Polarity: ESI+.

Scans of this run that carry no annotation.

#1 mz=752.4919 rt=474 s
752.4894 : 100%
750.0180 : 7%
748.5301 : 5%
749.5363 : 4%
133.0816 : 3%
750.5394 : 3%
750.5134 : 2%
177.1121 : 2%
175.0940 : 2%
742.5039 : 1%

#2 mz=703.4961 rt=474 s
703.4975 : 100%
133.0916 : 4%
280.9808 : 2%
265.1575 : 2%
184.0710 : 2%
358.2708 : 2%
123.0391 : 2%
89.0623 : 2%
356.2786 : 2%
210.1092 : 2%

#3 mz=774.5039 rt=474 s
774.5029 : 100%
772.5218 : 7%
772.0488 : 7%
133.0848 : 4%
730.5411 : 4%
166.1004 : 4%
676.4435 : 4%
199.1312 : 3%
177.1105 : 3%
683.0383 : 3%

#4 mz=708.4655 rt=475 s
708.4649 : 100%
705.9783 : 9%
706.4774 : 6%
705.5080 : 5%
704.4998 : 4%
221.1395 : 3%
133.0842 : 3%
89.0587 : 3%
102.0698 : 2%
199.1245 : 2%

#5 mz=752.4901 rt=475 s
752.4878 : 100%
748.5199 : 6%
750.5228 : 6%
750.0018 : 4%
85.1014 : 3%
742.0132 : 3%
749.5033 : 2%
178.1177 : 2%
199.1271 : 2%
708.4663 : 2%

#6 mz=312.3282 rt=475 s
312.3266 : 100%
88.0748 : 11%
155.1047 : 2%
243.9363 : 2%
133.9662 : 2%
176.9933 : 2%
224.2019 : 2%
255.1479 : 2%
270.2773 : 2%
214.1315 : 2%

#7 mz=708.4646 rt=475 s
708.4638 : 100%
706.4865 : 9%
705.9791 : 8%
133.0845 : 4%
704.4979 : 4%
705.5080 : 3%
221.1369 : 2%
705.4462 : 2%
697.4813 : 2%
314.2529 : 1%

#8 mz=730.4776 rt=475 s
730.4759 : 100%
728.5054 : 9%
728.0063 : 5%
221.1388 : 5%
89.0591 : 3%
297.3139 : 2%
133.0821 : 2%
117.0889 : 2%
177.1125 : 2%
113.1345 : 2%

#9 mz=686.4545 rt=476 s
686.4516 : 100%
177.1108 : 6%
89.0601 : 5%
133.0875 : 4%
683.9729 : 4%
684.4722 : 3%
560.3370 : 3%
199.1285 : 3%
221.1419 : 2%
675.4581 : 2%

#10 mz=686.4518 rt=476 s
686.4505 : 100%
133.0847 : 6%
683.9722 : 6%
684.4755 : 5%
89.0581 : 3%
177.1098 : 3%
199.1256 : 2%
221.1388 : 2%
675.9692 : 2%
560.3448 : 1%

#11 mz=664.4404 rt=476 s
664.4360 : 100%
661.4749 : 7%
177.1111 : 6%
661.9547 : 6%
662.4590 : 6%
133.0849 : 4%
89.0596 : 4%
124.0795 : 3%
243.1475 : 3%
653.9447 : 2%

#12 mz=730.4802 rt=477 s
730.4768 : 100%
728.5073 : 9%
727.9963 : 6%
133.0837 : 5%
686.9407 : 3%
604.8583 : 2%
642.4236 : 2%
664.9403 : 2%
494.2486 : 2%
664.4224 : 2%

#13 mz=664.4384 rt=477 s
664.4373 : 100%
662.4641 : 7%
661.9589 : 5%
177.1151 : 4%
221.1394 : 3%
243.1560 : 3%
89.0583 : 3%
133.0867 : 3%
265.1652 : 2%
661.4865 : 2%

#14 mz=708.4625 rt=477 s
708.4630 : 100%
706.4725 : 7%
177.1153 : 4%
705.9869 : 3%
628.4049 : 2%
705.5049 : 2%
610.9644 : 2%
684.7581 : 2%
347.2705 : 2%
201.0515 : 2%

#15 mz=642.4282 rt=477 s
642.4243 : 100%
177.1140 : 6%
640.4490 : 4%
199.1257 : 3%
133.0845 : 3%
639.9561 : 2%
221.1361 : 2%
243.1546 : 2%
118.0947 : 2%
639.4130 : 2%

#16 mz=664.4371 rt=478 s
664.4379 : 100%
661.9580 : 6%
177.1097 : 3%
662.4691 : 3%
661.4781 : 2%
89.0581 : 2%
265.1625 : 1%
243.1505 : 1%
133.0913 : 1%
221.1407 : 1%

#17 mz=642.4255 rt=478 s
642.4230 : 100%
639.9520 : 5%
221.1387 : 4%
133.0852 : 4%
640.4590 : 4%
631.4298 : 2%
309.1945 : 2%
243.1527 : 2%
175.0979 : 2%
631.9315 : 2%

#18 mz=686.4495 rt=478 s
686.4517 : 100%
683.9747 : 4%
684.4608 : 3%
177.1100 : 2%
243.1530 : 2%
560.3422 : 2%
133.0863 : 2%
265.1654 : 2%
638.5662 : 1%
199.1208 : 1%

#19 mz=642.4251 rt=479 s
642.4241 : 100%
640.4526 : 6%
639.9502 : 5%
133.0851 : 3%
89.0593 : 3%
631.4391 : 3%
177.1127 : 2%
631.9455 : 1%
221.1365 : 1%
199.1254 : 1%

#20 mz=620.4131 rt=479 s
620.4109 : 100%
540.0048 : 48%
477.9899 : 21%
245.9370 : 17%
558.0145 : 16%
393.9689 : 16%
331.9561 : 14%
455.9872 : 14%
475.9896 : 13%
289.9408 : 12%

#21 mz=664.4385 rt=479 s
664.4363 : 100%
661.9571 : 6%
155.0983 : 4%
177.1158 : 4%
662.4511 : 4%
131.0700 : 2%
89.0607 : 2%
199.1226 : 2%
124.0848 : 2%
309.1980 : 2%

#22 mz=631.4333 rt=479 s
133.0836 : 100%
89.0567 : 92%
371.0977 : 87%
631.4313 : 85%
628.4127 : 76%
210.1155 : 72%
598.9019 : 71%
225.0442 : 68%
85.1003 : 65%
314.2477 : 60%

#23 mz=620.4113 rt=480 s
620.4113 : 100%
540.0069 : 29%
477.9883 : 11%
558.0149 : 10%
245.9371 : 10%
413.9750 : 10%
475.9919 : 10%
393.9698 : 9%
246.9228 : 7%
247.9316 : 7%

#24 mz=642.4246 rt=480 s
642.4240 : 100%
640.4553 : 5%
177.1126 : 4%
639.9412 : 3%
133.0851 : 2%
221.1335 : 2%
265.1643 : 2%
609.4188 : 2%
631.4383 : 2%
85.1000 : 1%

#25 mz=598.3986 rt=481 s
598.3972 : 100%
177.1110 : 4%
596.4170 : 3%
133.0867 : 2%
595.9243 : 2%
155.0984 : 2%
221.1352 : 2%
587.9091 : 2%
199.1206 : 1%
89.0575 : 1%

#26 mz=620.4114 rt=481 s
620.4105 : 100%
540.0054 : 32%
477.9890 : 22%
413.9781 : 15%
475.9933 : 14%
558.0170 : 13%
393.9695 : 13%
245.9352 : 13%
247.9312 : 12%
289.9410 : 11%

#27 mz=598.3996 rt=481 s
598.3969 : 100%
595.9186 : 5%
89.0593 : 3%
596.4180 : 2%
133.0851 : 2%
587.4115 : 2%
177.1105 : 2%
587.9063 : 2%
144.0737 : 1%
221.1345 : 1%

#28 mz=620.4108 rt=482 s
620.4129 : 100%
540.0060 : 55%
245.9365 : 27%
477.9875 : 24%
558.0159 : 22%
247.9320 : 19%
246.9219 : 18%
393.9730 : 17%
331.9535 : 16%
455.9878 : 16%

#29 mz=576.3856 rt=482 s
576.3853 : 100%
89.0576 : 3%
133.0850 : 2%
574.4071 : 2%
573.9038 : 2%
221.1377 : 2%
177.1109 : 2%
113.1297 : 2%
573.4203 : 1%
199.1290 : 1%

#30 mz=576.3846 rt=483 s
576.3841 : 100%
133.0840 : 5%
89.0577 : 3%
177.1095 : 3%
565.3948 : 3%
573.9041 : 3%
166.0875 : 1%
574.4033 : 1%
396.9447 : 1%
336.7559 : 1%

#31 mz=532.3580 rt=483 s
532.3622 : 100%
177.1114 : 11%
133.0839 : 4%
89.0581 : 3%
158.8173 : 2%
155.0969 : 2%
81.0292 : 2%
166.0860 : 2%
124.0796 : 2%
282.2737 : 2%

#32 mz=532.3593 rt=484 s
532.3589 : 100%
89.0588 : 5%
177.1127 : 3%
155.0974 : 3%
133.0842 : 2%
102.0677 : 2%
529.4179 : 2%
521.8859 : 2%
87.0410 : 2%
175.0940 : 1%

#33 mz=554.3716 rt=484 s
554.3718 : 100%
552.3930 : 3%
133.0851 : 2%
144.0748 : 2%
155.0981 : 2%
89.0575 : 2%
177.1109 : 2%
221.1363 : 2%
551.8990 : 2%
543.3842 : 2%

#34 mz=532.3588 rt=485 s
532.3584 : 100%
221.1374 : 3%
529.8805 : 3%
133.0855 : 3%
89.0606 : 2%
144.0720 : 2%
177.1085 : 2%
188.1033 : 2%
168.1046 : 2%
123.0352 : 2%

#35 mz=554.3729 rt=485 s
554.3711 : 100%
177.1109 : 3%
134.0870 : 3%
210.1224 : 3%
551.3549 : 2%
551.4282 : 2%
164.1032 : 2%
536.1154 : 2%
543.3759 : 2%
201.0830 : 2%

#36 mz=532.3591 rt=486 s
532.3570 : 100%
166.0873 : 6%
395.2278 : 4%
530.5522 : 2%
169.1928 : 2%
521.8607 : 2%
133.0836 : 2%
254.0975 : 2%
144.0786 : 2%
97.0622 : 2%

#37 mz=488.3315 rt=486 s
488.3336 : 100%
177.1117 : 7%
89.0613 : 5%
124.0829 : 4%
165.0688 : 4%
435.3213 : 4%
265.1645 : 3%
447.0168 : 3%
241.0413 : 3%
131.0658 : 3%

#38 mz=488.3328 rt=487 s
488.3337 : 100%
133.0832 : 6%
89.0586 : 5%
421.1963 : 4%
116.8981 : 3%
90.0664 : 3%
155.1026 : 3%
243.1473 : 3%
106.9647 : 3%
122.0629 : 3%

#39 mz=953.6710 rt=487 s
953.6790 : 100%
652.0770 : 4%
845.1830 : 4%
257.0968 : 3%
656.3935 : 3%
735.1137 : 3%
200.8648 : 3%
488.3243 : 3%
459.1298 : 2%
602.0328 : 2%

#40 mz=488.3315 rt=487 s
488.3311 : 100%
177.1107 : 12%
199.1299 : 4%
85.1004 : 4%
89.0604 : 3%
351.2188 : 3%
155.1056 : 3%
477.3328 : 3%
133.0845 : 3%
189.1181 : 2%

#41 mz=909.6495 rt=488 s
909.6471 : 100%
657.3547 : 3%
284.8148 : 3%
141.0914 : 3%
827.0103 : 3%
138.9020 : 2%
823.3873 : 2%
894.3284 : 2%
234.9303 : 2%
258.0436 : 2%

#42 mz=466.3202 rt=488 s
466.3203 : 100%
199.1270 : 12%
102.0715 : 11%
129.0528 : 10%
89.0565 : 9%
155.0943 : 9%
203.0512 : 9%
203.1784 : 8%
212.0218 : 8%
85.0964 : 7%

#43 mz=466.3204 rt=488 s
466.3181 : 100%
164.1046 : 7%
124.0868 : 5%
223.1147 : 5%
155.0861 : 5%
333.1211 : 4%
89.0630 : 4%
99.1166 : 4%
133.0879 : 4%
242.8432 : 4%

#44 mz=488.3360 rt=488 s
488.3323 : 100%
133.0871 : 9%
177.1073 : 7%
242.8418 : 4%
309.1871 : 4%
220.9102 : 4%
391.2233 : 4%
484.5042 : 4%
91.0734 : 4%
481.8557 : 4%

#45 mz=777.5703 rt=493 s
777.5735 : 100%
187.0961 : 4%
655.5516 : 3%
757.4501 : 3%
284.7902 : 3%
243.2114 : 3%
151.1000 : 3%
244.0522 : 3%
271.9741 : 3%
303.8583 : 3%

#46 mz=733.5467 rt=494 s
733.5462 : 100%
731.4817 : 6%
233.1834 : 4%
731.4055 : 4%
451.3782 : 4%
706.8657 : 3%
730.7830 : 3%
131.0796 : 3%
256.8180 : 3%
391.1882 : 3%

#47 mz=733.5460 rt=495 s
733.5410 : 100%
87.0411 : 4%
731.4688 : 4%
329.0446 : 4%
346.7812 : 4%
568.3516 : 3%
209.1028 : 3%
262.1935 : 3%
602.3878 : 3%
386.7657 : 3%

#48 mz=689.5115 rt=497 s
689.5173 : 100%
303.8235 : 7%
686.5037 : 7%
253.1600 : 6%
81.0682 : 5%
181.9956 : 5%
185.0297 : 5%
675.4202 : 5%
324.8099 : 5%
323.2555 : 4%

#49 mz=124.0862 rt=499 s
124.0859 : 100%
83.0586 : 2%

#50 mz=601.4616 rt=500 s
601.4696 : 100%
582.5406 : 11%
190.9120 : 9%
313.7451 : 9%
291.1898 : 8%
117.9589 : 7%
271.1340 : 7%
261.1269 : 7%
359.3210 : 7%
107.9644 : 7%

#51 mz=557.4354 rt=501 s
557.4338 : 100%
284.8130 : 15%
342.7722 : 9%
397.0536 : 8%
184.1063 : 7%
232.9089 : 6%
151.0046 : 6%
182.8923 : 6%
197.0807 : 6%
433.7487 : 5%

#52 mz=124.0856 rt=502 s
124.0863 : 100%
84.0547 : 3%
108.0602 : 2%

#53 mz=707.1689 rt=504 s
707.1736 : 100%
225.0384 : 9%
430.0891 : 8%
359.0637 : 7%
285.0079 : 7%
359.0285 : 6%
117.0859 : 6%
396.1015 : 6%
301.0469 : 6%
303.8152 : 6%

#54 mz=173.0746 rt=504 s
173.0779 : 100%
131.1116 : 6%
130.0332 : 6%
148.9529 : 6%
158.1148 : 5%
118.9668 : 4%
132.0792 : 4%

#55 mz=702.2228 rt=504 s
355.0714 : 100%
372.1044 : 75%
446.1231 : 66%
281.0506 : 64%
445.1271 : 63%
429.0933 : 60%
299.0676 : 57%
184.9188 : 55%
285.0040 : 55%
362.0234 : 51%

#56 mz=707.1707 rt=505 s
707.1677 : 100%
447.1148 : 6%
223.0622 : 5%
210.0078 : 5%
592.8914 : 5%
373.0981 : 4%
137.0808 : 3%
303.1967 : 3%
421.3365 : 3%
431.0717 : 3%

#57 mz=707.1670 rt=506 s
707.1671 : 100%
223.0695 : 6%
355.0720 : 6%
225.0686 : 6%
361.0154 : 4%
429.0964 : 4%
431.0998 : 4%
573.7613 : 4%
139.0426 : 4%
373.0975 : 4%

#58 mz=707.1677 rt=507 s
707.1703 : 100%
167.0581 : 9%
223.0633 : 7%
306.0269 : 5%
381.2156 : 5%
703.5283 : 5%
336.9384 : 5%
286.0143 : 5%
109.0613 : 5%
284.9983 : 5%

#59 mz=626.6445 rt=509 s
623.0315 : 100%
624.0333 : 43%
541.0096 : 10%
478.9899 : 7%
329.9572 : 7%
267.9399 : 5%
227.9261 : 5%
394.9741 : 5%
622.0289 : 4%
287.9443 : 4%

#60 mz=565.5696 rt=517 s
565.5715 : 100%
310.3087 : 58%
282.2795 : 25%
309.3331 : 17%
327.3382 : 15%
248.1598 : 11%
283.2840 : 11%
311.3084 : 11%
281.2969 : 11%
282.2318 : 9%
